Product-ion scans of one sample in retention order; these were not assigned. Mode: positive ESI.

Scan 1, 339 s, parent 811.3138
(425.136, 999)
(426.139, 272)
(427.133, 117)
(409.177, 88)
(512.790, 69)
(428.145, 62)
(425.254, 61)
(134.044, 56)
(339.288, 56)
(639.169, 54)
(309.991, 53)
(425.175, 52)
(184.096, 51)
(685.980, 51)
(344.895, 51)
(426.186, 51)
(483.098, 50)
(562.760, 50)
(184.076, 49)
(319.076, 49)
(573.230, 49)
(731.028, 49)

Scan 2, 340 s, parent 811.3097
(425.137, 999)
(426.145, 338)
(427.138, 208)
(185.119, 63)
(422.209, 63)
(409.167, 61)
(670.635, 60)
(288.071, 57)
(633.973, 57)
(583.090, 55)
(387.422, 54)
(440.814, 54)
(526.830, 54)
(130.090, 53)
(176.064, 53)
(547.003, 53)
(774.656, 51)
(728.766, 50)
(369.201, 48)
(581.583, 48)
(261.162, 47)
(312.934, 47)

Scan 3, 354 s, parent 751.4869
(437.191, 999)
(438.199, 216)
(440.201, 116)
(500.677, 101)
(437.981, 100)
(262.179, 89)
(439.224, 89)
(422.753, 88)
(303.117, 85)
(545.174, 85)
(438.271, 80)
(634.294, 80)
(95.008, 77)
(696.390, 77)
(131.003, 76)
(252.826, 76)
(420.088, 76)
(267.269, 74)
(297.245, 73)
(449.235, 73)
(310.271, 71)
(339.014, 71)

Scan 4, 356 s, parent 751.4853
(437.191, 999)
(438.196, 160)
(453.197, 102)
(171.122, 91)
(130.103, 77)
(220.022, 72)
(431.053, 68)
(537.772, 68)
(354.912, 66)
(215.137, 65)
(355.819, 63)
(438.110, 63)
(516.041, 62)
(460.158, 60)
(176.869, 59)
(173.141, 57)
(312.045, 55)
(341.195, 55)
(392.017, 55)
(513.010, 53)
(627.080, 52)
(202.107, 51)

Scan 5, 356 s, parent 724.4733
(437.195, 999)
(438.199, 267)
(508.953, 141)
(439.195, 130)
(311.375, 124)
(338.283, 120)
(145.048, 118)
(659.072, 117)
(337.282, 113)
(526.679, 111)
(537.224, 111)
(615.353, 111)
(310.229, 105)
(493.846, 103)
(453.868, 101)
(234.936, 95)
(544.032, 95)
(721.187, 95)
(376.135, 92)
(423.223, 92)
(462.792, 92)
(409.260, 88)

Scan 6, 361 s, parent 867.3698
(453.167, 999)
(454.169, 440)
(455.168, 126)
(437.190, 122)
(488.880, 100)
(667.380, 90)
(721.801, 88)
(578.992, 85)
(287.989, 84)
(215.152, 80)
(267.191, 80)
(265.248, 78)
(438.226, 75)
(439.196, 75)
(421.298, 73)
(80.940, 70)
(438.186, 70)
(637.009, 70)
(453.913, 69)
(605.588, 67)
(307.270, 64)
(431.197, 64)

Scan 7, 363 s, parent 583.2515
(437.193, 999)
(438.196, 410)
(353.075, 148)
(86.093, 143)
(506.820, 135)
(249.163, 132)
(436.854, 132)
(165.109, 130)
(195.100, 123)
(583.252, 121)
(491.129, 119)
(295.196, 117)
(259.946, 110)
(568.223, 110)
(359.126, 106)
(405.945, 106)
(483.205, 106)
(142.956, 104)
(436.077, 104)
(437.274, 104)
(331.983, 99)
(166.096, 97)

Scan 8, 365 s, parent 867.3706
(453.169, 999)
(454.170, 299)
(455.172, 143)
(437.195, 58)
(438.202, 42)
(176.067, 31)
(391.034, 26)
(439.209, 26)
(548.115, 26)
(124.994, 25)
(425.139, 24)
(530.061, 24)
(651.094, 24)
(438.959, 23)
(612.304, 23)
(456.901, 22)
(701.771, 22)
(822.772, 22)
(451.221, 22)
(764.943, 22)
(347.265, 21)
(355.691, 21)

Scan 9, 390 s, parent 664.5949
(365.315, 999)
(366.318, 461)
(521.457, 138)
(363.296, 126)
(366.387, 80)
(322.267, 78)
(48.986, 77)
(461.199, 77)
(96.090, 74)
(580.620, 69)
(523.522, 68)
(339.286, 67)
(303.159, 63)
(521.493, 63)
(97.096, 60)
(290.156, 60)
(202.123, 57)
(236.972, 57)
(641.089, 57)
(358.154, 55)
(387.144, 53)
(441.298, 53)

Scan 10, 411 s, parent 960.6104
(480.309, 999)
(339.290, 306)
(481.313, 236)
(419.250, 116)
(462.297, 88)
(147.875, 78)
(483.279, 77)
(524.274, 72)
(198.046, 68)
(525.288, 65)
(125.027, 63)
(229.101, 63)
(339.090, 63)
(482.325, 63)
(308.301, 62)
(402.723, 62)
(581.113, 62)
(340.292, 61)
(337.270, 60)
(626.736, 59)
(482.360, 58)
(503.280, 57)

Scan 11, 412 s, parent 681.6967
(341.351, 999)
(342.353, 299)
(475.216, 124)
(263.277, 113)
(214.077, 101)
(579.840, 97)
(144.073, 94)
(92.971, 92)
(123.114, 92)
(135.001, 91)
(342.426, 91)
(561.346, 90)
(464.792, 87)
(271.960, 85)
(445.036, 85)
(486.256, 85)
(493.206, 85)
(87.098, 84)
(339.299, 79)
(324.332, 78)
(262.877, 74)
(539.382, 74)

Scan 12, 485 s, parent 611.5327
(184.073, 999)
(356.301, 297)
(140.900, 230)
(177.052, 191)
(47.053, 189)
(237.223, 185)
(369.323, 180)
(609.469, 171)
(338.271, 158)
(337.283, 149)
(489.122, 146)
(269.993, 142)
(307.110, 142)
(115.084, 140)
(133.100, 137)
(365.182, 137)
(111.112, 130)
(219.212, 130)
(255.110, 130)
(324.295, 130)
(373.333, 130)
(377.141, 130)

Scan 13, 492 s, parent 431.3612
(431.361, 999)
(192.982, 189)
(247.275, 138)
(140.038, 134)
(343.254, 132)
(105.079, 116)
(166.053, 116)
(325.191, 108)
(388.373, 108)
(121.093, 106)
(175.134, 104)
(250.867, 97)
(252.877, 89)
(176.061, 85)
(266.276, 85)
(132.099, 83)
(429.315, 83)
(217.124, 79)
(256.143, 79)
(256.169, 79)
(270.284, 79)
(310.681, 77)

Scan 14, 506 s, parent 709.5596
(353.267, 999)
(379.281, 695)
(380.284, 317)
(354.269, 292)
(381.290, 75)
(355.278, 63)
(353.317, 53)
(160.846, 42)
(349.086, 40)
(571.483, 36)
(444.834, 36)
(569.454, 36)
(313.282, 35)
(219.173, 34)
(257.826, 32)
(492.389, 32)
(548.471, 32)
(145.993, 31)
(180.104, 31)
(216.949, 31)
(382.725, 31)
(312.252, 31)

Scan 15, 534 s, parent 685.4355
(547.472, 999)
(685.444, 386)
(548.475, 244)
(120.968, 184)
(184.075, 141)
(648.317, 117)
(228.127, 112)
(357.286, 108)
(81.065, 106)
(205.230, 105)
(287.956, 101)
(552.335, 101)
(478.310, 100)
(119.043, 98)
(121.103, 97)
(522.457, 97)
(195.134, 95)
(237.230, 95)
(85.061, 92)
(323.236, 91)
(390.330, 91)
(278.184, 88)

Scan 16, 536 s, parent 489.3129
(489.313, 999)
(103.037, 121)
(487.329, 112)
(95.081, 104)
(171.140, 97)
(443.335, 97)
(283.250, 96)
(334.178, 96)
(101.053, 92)
(166.071, 90)
(118.082, 85)
(234.059, 85)
(430.273, 84)
(196.010, 82)
(239.126, 82)
(306.867, 82)
(374.168, 82)
(347.269, 80)
(375.168, 80)
(346.277, 77)
(207.098, 75)
(473.385, 74)

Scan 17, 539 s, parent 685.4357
(547.475, 999)
(685.436, 743)
(548.476, 205)
(219.214, 169)
(543.436, 148)
(237.223, 124)
(184.074, 117)
(301.107, 115)
(311.254, 115)
(81.065, 112)
(319.207, 110)
(336.190, 110)
(549.491, 110)
(547.585, 107)
(97.098, 101)
(120.964, 101)
(211.202, 100)
(71.063, 98)
(243.123, 93)
(242.021, 91)
(436.190, 91)
(135.114, 89)

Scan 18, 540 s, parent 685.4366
(547.474, 999)
(685.436, 595)
(135.115, 200)
(548.470, 192)
(311.253, 157)
(123.117, 146)
(608.419, 144)
(175.058, 142)
(184.075, 138)
(121.093, 136)
(191.101, 134)
(125.094, 126)
(190.113, 122)
(683.460, 122)
(115.078, 119)
(139.146, 119)
(347.162, 117)
(554.342, 117)
(95.081, 115)
(283.156, 115)
(356.344, 113)
(431.058, 113)

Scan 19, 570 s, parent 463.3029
(463.304, 999)
(351.180, 238)
(141.052, 226)
(87.042, 159)
(124.998, 159)
(149.020, 156)
(277.104, 156)
(194.116, 154)
(259.091, 149)
(457.139, 149)
(162.045, 144)
(291.267, 140)
(386.365, 130)
(460.447, 130)
(129.049, 128)
(125.076, 125)
(168.034, 123)
(175.956, 123)
(246.057, 123)
(183.053, 120)
(114.056, 116)
(421.376, 116)

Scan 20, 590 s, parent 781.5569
(413.267, 999)
(391.282, 566)
(392.282, 222)
(414.270, 220)
(184.071, 209)
(415.273, 132)
(115.083, 101)
(391.325, 100)
(779.523, 87)
(719.466, 80)
(301.139, 79)
(337.277, 77)
(87.042, 75)
(510.129, 75)
(456.213, 74)
(641.583, 74)
(595.485, 72)
(561.364, 71)
(778.615, 71)
(149.137, 69)
(681.575, 69)
(666.460, 68)

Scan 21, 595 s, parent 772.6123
(184.074, 999)
(221.135, 202)
(633.586, 132)
(89.055, 130)
(177.112, 113)
(185.073, 108)
(90.065, 105)
(772.610, 94)
(491.287, 92)
(147.004, 88)
(178.117, 80)
(293.280, 79)
(634.579, 79)
(233.020, 74)
(157.076, 73)
(124.996, 72)
(503.314, 72)
(676.624, 70)
(673.603, 69)
(117.087, 68)
(411.373, 68)
(557.476, 68)

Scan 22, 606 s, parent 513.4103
(513.412, 999)
(89.058, 116)
(426.380, 107)
(229.236, 85)
(283.255, 82)
(397.376, 79)
(133.085, 77)
(163.110, 76)
(256.267, 74)
(260.789, 74)
(511.452, 73)
(511.399, 70)
(424.802, 68)
(375.980, 67)
(501.508, 62)
(510.482, 62)
(324.892, 61)
(267.122, 59)
(337.806, 56)
(339.295, 55)
(511.803, 55)
(336.806, 49)

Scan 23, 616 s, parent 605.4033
(605.408, 999)
(225.074, 291)
(493.282, 256)
(545.383, 115)
(197.082, 113)
(495.280, 111)
(268.015, 96)
(494.314, 87)
(179.071, 84)
(408.349, 84)
(220.961, 83)
(493.340, 83)
(226.079, 77)
(115.963, 74)
(494.281, 73)
(313.274, 72)
(278.175, 70)
(210.080, 69)
(98.057, 68)
(283.264, 66)
(433.255, 66)
(125.094, 65)

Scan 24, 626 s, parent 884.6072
(884.609, 999)
(307.086, 165)
(712.484, 155)
(882.666, 109)
(325.096, 93)
(499.380, 87)
(519.438, 83)
(184.072, 82)
(111.081, 79)
(353.143, 79)
(737.443, 78)
(760.499, 78)
(117.078, 75)
(882.414, 75)
(235.094, 73)
(326.093, 72)
(622.986, 72)
(736.564, 70)
(262.047, 66)
(381.151, 66)
(573.469, 65)
(831.205, 65)

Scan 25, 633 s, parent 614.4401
(614.441, 999)
(341.282, 250)
(390.189, 213)
(503.313, 207)
(502.316, 196)
(323.272, 180)
(277.144, 130)
(391.195, 120)
(339.157, 119)
(342.287, 114)
(116.093, 112)
(223.224, 109)
(118.089, 104)
(194.119, 101)
(115.085, 98)
(116.069, 96)
(155.122, 95)
(175.079, 92)
(135.114, 90)
(305.260, 90)
(324.269, 90)
(159.077, 89)

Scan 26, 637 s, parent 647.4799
(647.482, 999)
(645.468, 321)
(137.066, 249)
(335.203, 190)
(391.295, 173)
(333.201, 167)
(130.875, 144)
(533.447, 139)
(312.723, 135)
(639.515, 135)
(155.099, 131)
(336.223, 125)
(115.084, 122)
(346.262, 120)
(277.221, 112)
(628.594, 112)
(645.607, 112)
(109.095, 108)
(165.165, 108)
(230.995, 108)
(645.520, 108)
(216.130, 106)

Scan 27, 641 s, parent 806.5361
(738.548, 999)
(739.552, 460)
(184.074, 335)
(735.467, 232)
(740.556, 202)
(627.531, 176)
(734.473, 155)
(216.917, 150)
(185.073, 142)
(761.538, 140)
(718.078, 138)
(146.984, 129)
(543.439, 125)
(165.012, 120)
(88.048, 118)
(504.068, 118)
(738.475, 118)
(671.582, 116)
(804.562, 116)
(570.757, 110)
(658.413, 110)
(803.636, 110)

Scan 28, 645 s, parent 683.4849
(615.496, 999)
(164.009, 378)
(616.500, 336)
(523.467, 285)
(643.448, 167)
(545.461, 136)
(496.288, 125)
(120.964, 120)
(188.060, 111)
(243.219, 111)
(597.389, 111)
(90.973, 108)
(109.095, 108)
(485.809, 108)
(615.319, 104)
(267.289, 99)
(592.355, 97)
(144.107, 96)
(241.076, 96)
(607.386, 96)
(319.211, 94)
(182.019, 92)

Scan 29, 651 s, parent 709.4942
(641.511, 999)
(164.007, 973)
(549.489, 697)
(571.473, 656)
(669.448, 483)
(120.963, 356)
(145.996, 283)
(184.072, 280)
(239.240, 242)
(572.471, 227)
(642.512, 227)
(521.468, 218)
(237.216, 164)
(415.223, 164)
(640.482, 155)
(395.200, 153)
(101.067, 147)
(185.074, 147)
(643.524, 147)
(707.547, 145)
(113.090, 140)
(182.020, 140)

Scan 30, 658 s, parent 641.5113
(641.512, 999)
(639.463, 146)
(407.942, 139)
(279.152, 135)
(149.093, 131)
(312.294, 126)
(87.042, 124)
(455.428, 124)
(219.124, 122)
(85.098, 118)
(94.070, 111)
(238.133, 111)
(283.038, 109)
(417.244, 107)
(358.316, 104)
(596.529, 104)
(415.269, 100)
(469.345, 100)
(295.189, 94)
(607.502, 87)
(638.409, 87)
(364.309, 85)

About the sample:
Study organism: Homo sapiens
MS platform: maXis
Preparation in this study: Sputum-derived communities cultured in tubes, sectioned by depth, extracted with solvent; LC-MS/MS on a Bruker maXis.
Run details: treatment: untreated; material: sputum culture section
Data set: 3D WinCF Tubes
